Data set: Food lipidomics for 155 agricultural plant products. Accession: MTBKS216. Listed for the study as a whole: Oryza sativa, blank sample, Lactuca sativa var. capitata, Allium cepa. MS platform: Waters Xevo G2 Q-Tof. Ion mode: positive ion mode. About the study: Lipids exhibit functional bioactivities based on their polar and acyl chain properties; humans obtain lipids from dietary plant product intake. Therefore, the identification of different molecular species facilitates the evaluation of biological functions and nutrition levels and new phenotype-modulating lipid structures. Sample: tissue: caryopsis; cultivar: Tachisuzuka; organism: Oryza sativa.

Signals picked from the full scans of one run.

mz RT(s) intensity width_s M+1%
274.162 770 7.6e2 1 -
197.122 770 6.0e2 3 -
255.160 770 7.2e2 6 -
227.129 771 1.5e3 6 -
188.960 771 1.4e3 11 -
190.959 771 1.4e3 14 -
234.059 771 1.2e3 1 -
269.181 771 6.5e2 2 -
237.174 771 6.5e2 2 -
239.131 771 6.3e2 2 -
271.157 771 7.5e2 1 -
213.148 771 7.2e2 4 -
141.092 771 7.2e2 3 -
193.125 772 6.5e2 2 -
555.885 772 1.9e3 2 -
272.152 772 8.2e2 3 -
213.115 772 1.3e3 3 -
163.136 772 7.1e2 2 -
279.161 772 1.5e3 4 -
151.103 772 6.8e2 3 -
197.119 772 6.1e2 7 -
269.245 773 6.2e2 2 -
269.156 773 8.3e2 2 -
123.083 773 1.1e3 1 -
171.101 773 7.5e2 2 -
102.092 774 1.0e3 1 -
185.119 774 6.5e2 9 -
274.163 774 6.2e2 3 -
187.097 774 6.0e2 4 -
139.048 774 1.0e3 3 -
229.144 774 9.9e2 5 -
267.155 774 9.7e2 3 -
146.981 775 8.3e2 3 -
123.083 775 8.1e2 3 -
269.138 775 7.6e2 4 -
133.098 775 6.4e2 4 -
211.100 775 1.0e3 3 -
215.131 775 8.0e2 3 -
239.130 775 7.9e2 3 -
274.168 776 7.0e2 2 -
171.103 776 1.1e3 2 -
156.077 776 8.3e2 5 -
225.111 776 6.4e2 3 -
391.288 776 9.9e2 1 -
151.099 776 8.9e2 4 -
244.150 776 7.9e2 1 -
226.179 776 6.5e2 2 -
114.092 777 7.0e2 2 -
195.122 777 9.8e2 2 -
260.149 777 8.3e2 7 -
272.147 777 6.4e2 2 -
285.169 777 6.3e2 3 -
139.044 777 6.0e2 3 -
153.091 777 7.7e2 2 -
279.157 778 8.9e2 2 -
244.156 778 7.1e2 2 -
197.117 778 8.7e2 1 -
213.151 778 7.4e2 3 -
185.083 778 7.3e2 3 -
251.124 778 9.0e2 2 -
255.158 778 7.0e2 5 -
167.115 778 6.2e2 2 -
274.165 778 6.1e2 3 -
243.124 778 5.9e2 2 -
213.112 778 8.6e2 5 -
225.110 779 1.2e3 1 -
229.144 779 1.0e3 7 -
255.164 779 7.8e2 3 -
199.006 779 6.2e2 1 -
269.171 779 7.1e2 1 -
188.960 779 1.3e3 3 -
149.021 779 7.5e2 2 -
127.077 779 6.4e2 2 -
171.150 779 1.2e3 19 -
272.153 779 1.1e3 3 -
246.174 779 9.1e2 4 -
167.109 780 8.1e2 4 -
225.114 780 8.0e2 4 -
241.146 780 7.1e2 4 -
246.134 780 7.0e2 1 -
228.198 780 1.2e3 4 -
201.114 780 1.0e3 1 -
155.103 780 1.0e3 2 -
260.146 780 9.2e2 2 -
153.095 780 7.6e2 1 -
200.060 780 7.0e2 3 -
253.145 780 9.1e2 3 -
205.084 780 6.3e2 2 -
391.285 780 7.8e2 5 -
279.162 781 1.0e3 8 -
185.119 781 7.8e2 3 -
246.170 781 7.1e2 3 -
274.165 781 6.5e2 1 -
201.112 781 1.0e3 2 -
195.139 781 8.3e2 3 -
209.119 782 7.7e2 8 -
188.958 782 1.6e3 9 -
229.107 782 7.5e2 3 -
139.048 782 7.4e2 6 -
186.046 783 8.7e2 2 -
239.127 783 8.6e2 2 -
139.077 783 7.6e2 4 -
251.188 783 1.2e3 3 -
157.087 783 1.1e3 15 -
141.089 783 8.7e2 1 -
281.142 783 9.8e2 2 -
193.146 783 6.8e2 4 -
195.105 783 7.7e2 5 -
255.129 783 7.3e2 2 -
269.138 783 7.3e2 3 -
171.107 783 6.5e2 2 -
271.154 784 6.6e2 3 -
260.148 784 8.3e2 3 -
179.109 784 8.0e2 2 -
157.083 784 7.6e2 2 -
228.197 784 1.0e3 2 -
257.138 784 8.3e2 2 -
255.158 784 8.0e2 4 -
197.119 784 6.7e2 2 -
251.125 784 6.3e2 3 -
147.927 784 1.4e3 2 -
239.131 784 7.1e2 3 -
137.098 784 6.7e2 3 -
111.083 784 6.2e2 3 -
304.172 785 8.9e2 1 -
167.112 785 8.9e2 1 -
171.134 785 7.6e2 2 -
155.108 785 1.2e3 4 -
153.097 785 1.0e3 3 -
165.085 785 8.6e2 2 -
157.088 785 1.1e3 6 -
115.077 785 7.0e2 2 -
288.181 785 9.9e2 14 -
251.188 785 8.0e2 4 -
201.116 785 7.4e2 3 -
255.118 786 6.8e2 1 -
267.119 786 8.6e2 6 -
209.119 786 8.6e2 4 -
197.115 786 7.7e2 1 -
223.131 786 7.9e2 2 -
215.132 786 7.7e2 2 -
188.961 787 1.2e3 6 -
260.152 787 1.0e3 3 -
141.094 787 8.9e2 4 -
253.181 787 6.8e2 5 -
276.147 787 6.3e2 2 -
185.079 787 7.6e2 2 -
211.100 787 7.0e2 3 -
121.105 787 6.4e2 2 -
193.126 787 6.0e2 5 -
195.126 787 8.0e2 6 -
119.092 787 6.8e2 2 -
265.142 787 6.2e2 2 -
229.147 788 1.1e3 4 -
391.286 788 6.9e2 4 -
111.079 788 6.8e2 2 -
274.166 788 6.4e2 3 -
213.112 788 1.2e3 3 20
155.106 788 9.7e2 6 -
151.098 788 1.0e3 5 -
269.147 788 8.5e2 5 -
155.112 788 7.7e2 3 -
179.110 788 6.0e2 8 -
129.104 789 1.1e3 6 -
165.090 789 9.2e2 2 -
209.113 789 8.4e2 4 -
241.148 789 8.0e2 3 -
274.163 789 7.2e2 5 -
139.078 789 7.2e2 3 -
237.157 789 6.6e2 3 -
123.082 789 9.2e2 7 -
253.142 790 8.3e2 5 -
272.150 790 6.1e2 10 -
279.161 790 6.1e2 5 -
197.118 791 8.6e2 7 -
225.115 791 8.0e2 5 -
260.156 792 6.5e2 5 -
147.987 792 6.7e2 6 -
255.121 792 6.6e2 9 -
119.089 793 7.7e2 11 -
156.075 793 7.4e2 3 -
113.063 793 6.6e2 3 -
218.136 793 6.5e2 2 -
187.099 793 6.1e2 7 -
157.087 793 9.4e2 12 -
246.171 793 7.9e2 4 -
213.115 794 1.0e3 21 -
211.098 794 1.2e3 5 -
244.155 794 8.7e2 8 -
316.173 794 6.2e2 4 -
153.092 795 9.5e2 11 -
262.165 795 6.7e2 9 -
244.160 795 6.3e2 5 -
171.101 795 9.0e2 6 -
193.125 795 6.1e2 4 -
260.151 796 1.2e3 7 -
225.114 796 8.9e2 5 -
241.144 796 8.0e2 10 -
141.092 796 6.2e2 11 -
201.117 797 1.2e3 5 -
195.104 797 7.6e2 9 -
197.114 797 8.3e2 3 -
391.280 798 7.2e2 8 -
274.167 798 8.3e2 15 -
255.193 798 7.6e2 3 -
127.078 798 5.9e2 5 -
255.158 799 7.9e2 3 -
177.129 799 7.6e2 2 -
225.110 800 8.9e2 10 -
190.958 800 1.6e3 16 -
147.983 800 7.1e2 3 -
187.096 800 6.5e2 8 -
123.083 801 8.4e2 6 -
171.105 801 6.3e2 4 -
130.158 802 8.6e2 4 -
197.119 802 8.0e2 8 -
267.152 802 7.2e2 8 -
137.098 802 6.8e2 11 -
213.117 802 8.7e2 4 24
129.104 802 8.1e2 7 -
185.122 803 8.1e2 3 -
171.100 803 8.0e2 5 -
269.175 803 7.2e2 5 -
274.193 803 6.5e2 4 -
255.121 803 6.2e2 3 -
211.101 803 7.2e2 3 -
253.143 803 6.6e2 3 -
239.128 804 1.3e3 11 -
155.107 804 1.1e3 13 -
251.186 804 9.6e2 13 -
245.141 804 6.4e2 11 -
244.154 805 7.4e2 3 -
211.096 805 9.8e2 8 -
269.138 805 8.0e2 16 -
105.955 806 1.2e3 5 -
139.048 806 7.2e2 6 -
141.093 806 7.0e2 8 -
243.114 806 9.4e2 2 -
246.173 806 8.4e2 4 -
271.155 806 7.9e2 7 -
129.099 806 6.6e2 2 -
288.181 806 9.8e2 16 -
225.150 806 6.5e2 3 -
157.087 806 9.8e2 4 -
251.169 806 6.2e2 2 -
241.141 807 6.7e2 3 -
267.122 807 6.5e2 4 -
167.107 807 1.2e3 30 -
171.097 807 1.0e3 3 -
129.104 807 6.8e2 3 -
203.093 807 6.4e2 2 -
190.961 808 1.0e3 4 -
187.096 808 7.9e2 4 -
115.076 808 6.8e2 5 -
225.184 808 6.1e2 3 -
185.120 808 9.0e2 7 -
241.147 808 7.3e2 1 -
119.090 808 7.1e2 6 -
101.061 808 6.8e2 5 -
181.124 808 6.3e2 5 -
139.052 809 1.1e3 9 -
260.152 809 1.0e3 2 -
157.084 809 9.0e2 2 -
197.117 809 8.1e2 4 -
267.156 809 8.9e2 2 -
318.190 809 6.0e2 2 -
239.129 809 8.2e2 3 -
271.156 809 7.9e2 2 -
239.125 809 9.2e2 5 -
215.128 809 6.2e2 4 -
111.078 809 6.0e2 2 -
155.108 810 1.2e3 5 -
213.114 810 1.2e3 8 -
123.081 810 1.1e3 7 -
241.137 810 9.6e2 1 -
145.980 810 7.5e2 2 -
228.191 810 6.9e2 2 -
195.101 810 5.9e2 4 -
225.148 810 6.2e2 3 -
195.134 810 9.7e2 4 -
167.072 810 6.2e2 2 -
225.112 810 1.0e3 9 -
197.124 810 8.3e2 2 -
201.113 811 9.2e2 3 -
141.092 811 1.2e3 3 -
153.094 811 1.2e3 4 -
195.138 811 7.2e2 2 -
241.141 811 6.5e2 2 -
228.194 811 1.4e3 2 -
260.149 811 1.3e3 7 29
267.152 811 1.1e3 3 -
246.169 811 8.0e2 5 -
157.084 812 1.0e3 3 -
255.160 812 1.0e3 11 -
253.145 812 8.2e2 3 -
205.067 812 7.2e2 2 -
105.956 812 6.1e2 5 -
288.179 812 1.1e3 3 -
243.119 812 1.0e3 3 -
223.135 812 8.0e2 1 -
217.112 812 7.8e2 1 -
155.074 812 7.0e2 3 -
190.958 812 1.4e3 8 -
145.982 812 7.3e2 2 -
179.107 812 6.7e2 9 -
119.088 812 6.6e2 3 -
237.147 812 6.3e2 2 -
255.194 813 1.1e3 1 -
119.092 813 8.7e2 2 -
251.190 813 7.1e2 3 -
195.100 813 6.7e2 3 -
169.120 813 6.5e2 1 -
269.144 813 7.6e2 3 -
279.157 813 7.0e2 2 -
244.154 814 1.1e3 9 -
171.149 814 1.1e3 18 -
241.146 814 7.5e2 2 -
288.182 814 6.6e2 1 -
228.197 814 1.1e3 7 -
197.119 814 9.2e2 4 -
269.180 814 6.9e2 2 -
255.124 814 7.9e2 6 -
187.133 814 7.8e2 1 -
237.149 814 7.0e2 3 -
165.093 815 9.1e2 3 -
253.142 815 8.5e2 3 -
223.135 815 6.9e2 5 -
243.124 815 6.5e2 5 -
267.144 815 6.1e2 1 -
114.090 815 8.1e2 2 -
185.084 815 7.5e2 3 -
201.113 815 1.0e3 2 -
113.062 815 6.7e2 1 -
213.150 815 9.5e2 13 -
283.156 815 6.1e2 4 -
211.095 816 1.0e3 3 -
129.103 816 9.0e2 7 -
151.098 816 7.3e2 7 -
199.097 816 6.8e2 6 -
253.180 816 6.7e2 4 -
195.141 816 6.0e2 3 -
255.158 816 1.0e3 5 -
257.143 816 8.1e2 5 -
288.177 816 8.7e2 3 -
318.193 816 8.4e2 1 -
181.087 816 7.7e2 6 -
156.076 816 6.7e2 4 -
267.160 817 8.9e2 5 -
267.125 817 6.2e2 2 -
171.102 817 9.7e2 10 -
225.111 817 8.9e2 5 -
193.122 817 7.1e2 4 -
246.170 817 9.1e2 5 -
197.118 817 8.6e2 5 -
157.087 818 1.5e3 9 -
171.151 818 1.1e3 2 -
139.076 818 1.1e3 2 -
129.103 818 7.8e2 1 -
213.113 818 1.4e3 8 -
274.166 818 7.9e2 11 -
169.120 818 6.4e2 3 -
209.117 818 1.3e3 9 -
241.107 818 7.0e2 4 -
201.109 818 6.4e2 3 -
145.987 819 7.1e2 3 -
276.145 819 7.1e2 4 -
195.118 819 6.8e2 4 -
245.138 819 6.7e2 3 -
304.178 819 9.9e2 2 -
269.145 819 7.9e2 2 -
213.140 819 6.0e2 3 -
147.934 820 1.5e3 1 -
260.151 820 1.3e3 11 -
139.044 820 9.6e2 1 -
267.124 820 8.0e2 2 -
241.210 820 7.3e2 2 -
288.181 820 1.1e3 3 -
239.130 820 1.0e3 5 -
188.959 820 1.5e3 30 -
149.024 820 7.7e2 2 -
211.096 820 7.4e2 3 -
246.171 820 6.9e2 2 -
167.112 821 1.1e3 3 -
253.147 821 1.0e3 3 -
201.112 821 9.8e2 11 -
115.077 821 8.2e2 6 -
276.139 821 6.1e2 1 -
190.959 821 1.3e3 6 -
195.137 821 1.1e3 7 -
185.092 821 6.1e2 2 -
139.113 821 6.9e2 1 -
272.150 821 6.8e2 2 -
181.084 822 9.6e2 3 -
129.102 822 9.1e2 5 -
199.096 822 1.2e3 1 -
137.097 822 1.2e3 2 -
111.082 822 6.9e2 4 -
304.175 822 6.2e2 2 -
267.162 822 7.3e2 2 -
183.141 822 7.4e2 2 -
